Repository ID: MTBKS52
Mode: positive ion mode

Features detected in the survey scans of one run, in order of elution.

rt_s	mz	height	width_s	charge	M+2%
264	1381.338	7.5e1	2	1	-
264	791.192	5.1e1	5	-	-
264	345.150	3.6e1	2	-	-
265	629.174	8.1e1	5	-	-
265	819.186	8.1e1	4	-	-
265	1250.345	4.5e1	4	-	-
265	1249.323	7.7e1	3	-	-
265	624.152	6.6e1	4	-	-
265	1271.309	5.7e1	3	1	46
265	801.169	5.7e1	4	-	-
265	373.244	4.6e1	5	-	-
265	1573.381	3.9e1	3	-	-
265	1464.267	3.5e1	4	-	-
266	625.413	3.9e1	4	-	-
266	219.102	3.8e1	4	-	-
266	802.185	3.4e1	4	-	-
266	1433.335	2.7e1	3	-	-
266	663.116	4.0e1	5	-	-
266	785.168	3.6e1	4	-	-
266	841.109	3.0e1	5	-	-
267	682.113	3.9e1	4	-	-
267	559.044	3.0e1	5	-	-
267	580.159	2.9e1	5	-	-
267	141.962	2.8e1	3	-	-
267	340.041	2.5e1	5	-	-
268	113.961	3.7e1	8	-	-
268	235.180	3.0e1	3	-	-
268	804.409	2.9e1	4	-	-
268	611.144	8.0e1	4	-	-
268	536.221	5.7e1	5	-	-
269	594.147	1.8e1	4	-	-
269	496.212	6.9e1	3	-	-
269	736.725	6.4e1	5	3	-
270	374.223	6.5e1	3	-	-
270	186.954	2.7e1	4	-	-
271	403.149	2.8e1	3	-	-
271	127.038	2.0e1	4	-	-
271	235.175	2.6e1	4	-	-
272	332.215	8.1e1	3	-	-
272	682.130	7.1e1	3	-	-
273	280.163	2.6e1	4	-	-
273	711.163	6.9e1	4	-	-
273	496.208	6.2e1	3	-	-
273	112.011	1.9e1	4	-	-
274	637.169	3.4e1	3	-	-
274	415.100	2.6e1	3	-	-
275	593.146	7.2e1	3	-	-
275	339.074	2.0e1	4	-	-
276	302.203	5.3e1	3	-	-
276	113.961	4.3e1	5	-	-
276	462.253	3.1e1	3	-	-
277	461.758	6.6e1	3	-	-
277	482.228	2.1e1	4	-	-
277	363.136	5.6e1	4	-	-
277	141.955	3.9e1	6	-	-
278	370.237	5.8e1	3	-	-
278	340.073	8.4e1	4	-	-
278	163.130	6.2e1	3	-	-
279	369.111	6.2e1	3	-	-
279	193.087	5.3e1	3	-	-
279	607.158	2.5e1	7	1	-
279	485.183	1.7e1	4	-	-
280	137.058	6.3e1	3	-	-
280	670.167	5.0e1	5	-	-
280	531.237	1.8e1	3	-	-
281	789.192	4.7e1	5	-	-
281	779.172	1.7e1	3	-	-
281	621.206	2.5e1	3	-	-
281	565.155	2.4e1	5	-	-
282	313.138	4.0e1	4	-	-
284	557.156	5.3e1	4	-	-
284	451.118	4.9e1	3	-	-
284	735.880	2.6e1	6	2	-
285	655.180	8.5e1	3	-	-
286	128.953	4.6e1	5	-	-
287	186.954	3.2e1	10	-	-
287	626.311	2.3e1	5	-	-
287	343.121	2.2e1	5	-	-
289	596.161	4.7e1	9	-	-
290	758.007	7.4e1	4	3	-
291	854.119	6.9e1	2	-	-
291	147.043	5.9e1	4	-	-
291	678.078	3.1e1	4	-	-
291	763.170	5.1e1	3	-	-
291	1601.417	4.9e1	3	1	-
291	147.040	4.7e1	6	-	-
291	1293.329	4.2e1	3	1	-
292	177.054	6.5e1	4	-	-
292	795.113	5.1e1	2	-	-
292	813.167	2.5e1	5	-	-
292	1263.326	8.1e1	5	-	-
292	794.166	7.9e1	5	-	-
292	177.050	6.4e1	6	-	-
292	1511.371	4.7e1	4	1	-
292	1564.346	3.8e1	4	-	-
292	914.098	2.2e1	3	-	-
292	479.095	2.1e1	6	-	-
293	797.650	4.3e1	3	1	-
293	1596.313	3.7e1	4	-	-
293	1593.380	1.8e1	3	-	-
293	770.189	6.3e1	5	-	-
293	827.121	4.3e1	4	-	-
293	648.072	3.9e1	6	-	-
293	624.269	3.5e1	16	-	-
294	413.060	4.2e1	5	2	-
294	130.962	4.4e1	4	-	-
295	467.239	2.3e1	3	-	-
296	595.157	8.5e1	5	-	-
296	463.118	6.8e1	4	-	-
296	128.950	5.1e1	11	-	-
296	851.237	2.9e1	5	-	-
296	175.143	3.6e1	3	-	-
296	578.152	3.2e1	6	-	-
296	389.136	2.1e1	4	-	-
297	677.194	8.2e1	3	-	-
297	717.192	4.9e1	4	-	-
297	207.060	4.6e1	5	-	-
297	712.229	4.4e1	3	-	-
298	567.157	9.0e1	4	-	-
298	579.150	6.5e1	4	-	-
298	182.186	5.3e1	2	-	-
298	331.149	5.0e1	3	-	-
299	113.963	5.2e1	8	-	-
299	700.174	6.8e1	3	-	-
299	186.954	3.2e1	12	-	-
299	336.182	2.8e1	3	-	-
300	285.162	3.7e1	3	-	-
300	671.180	7.6e1	5	1	-
300	158.002	1.7e1	5	-	-
301	438.097	3.7e1	3	-	-
301	578.140	3.5e1	6	-	-
301	819.715	2.0e1	2	-	-
301	594.265	5.0e1	5	-	-
302	594.259	6.7e1	7	-	-
302	661.157	4.8e1	4	-	-
303	701.167	4.6e1	6	-	-
303	331.077	4.1e1	4	-	-
304	350.287	2.2e1	4	-	-
304	141.957	3.7e1	18	-	-
305	596.266	5.3e1	5	-	-
305	130.963	5.0e1	3	-	-
305	111.018	3.5e1	9	-	-
305	509.121	8.0e1	4	-	-
305	130.965	5.7e1	14	-	-
306	113.961	4.8e1	11	-	-
306	145.050	4.1e1	3	-	-
307	163.057	6.6e1	3	-	-
307	838.710	2.6e1	4	-	-
307	317.024	4.8e1	4	-	-
307	763.157	2.9e1	4	-	-
308	552.249	8.3e1	3	-	-
308	839.378	2.2e1	2	-	-
309	787.196	8.0e1	3	-	-
309	393.192	6.4e1	4	-	-
309	128.949	4.5e1	3	-	-
310	186.954	3.3e1	12	-	-
310	825.123	2.3e1	5	-	-
310	378.229	2.1e1	5	-	-
311	639.179	8.2e1	4	-	-
311	519.233	3.4e1	5	-	-
311	793.181	3.0e1	4	-	-
311	799.157	4.8e1	3	1	-
311	111.016	4.2e1	13	-	-
311	610.293	2.2e1	3	-	-
312	503.182	5.7e1	4	-	-
313	433.109	5.4e1	3	-	-
313	357.127	5.6e1	2	-	-
314	141.960	4.1e1	6	-	-
314	463.112	3.7e1	3	-	-
314	743.234	2.4e1	6	-	-
314	509.140	1.8e1	5	-	-
315	550.236	2.4e1	4	-	-
315	112.014	1.8e1	15	-	-
316	861.181	8.2e1	4	-	-
316	534.252	2.5e1	3	-	-
317	1351.290	2.2e1	3	-	-
317	787.215	2.1e1	4	-	-
317	588.075	7.0e1	2	-	-
318	496.129	8.7e1	5	-	-
318	592.039	6.1e1	5	1	-
318	525.111	5.5e1	3	-	-
318	1241.363	4.0e1	3	-	-
318	401.154	3.9e1	8	-	-
318	1477.349	2.8e1	4	-	-
318	1007.223	6.0e1	3	-	-
318	1531.264	4.8e1	4	-	-
318	492.896	4.7e1	4	-	-
318	1017.241	3.1e1	4	-	-
319	590.070	3.7e1	2	-	-
319	469.041	3.2e1	4	-	-
319	330.064	2.9e1	4	-	-
319	509.132	2.4e1	5	-	-
319	955.236	8.1e1	3	1	-
320	948.101	2.2e1	4	1	-
321	948.451	2.0e1	5	-	-
321	301.073	1.8e1	4	-	-
321	507.100	5.1e1	3	-	-
322	149.130	4.3e1	3	-	-
322	771.195	3.1e1	5	-	-
322	266.056	3.0e1	3	-	-
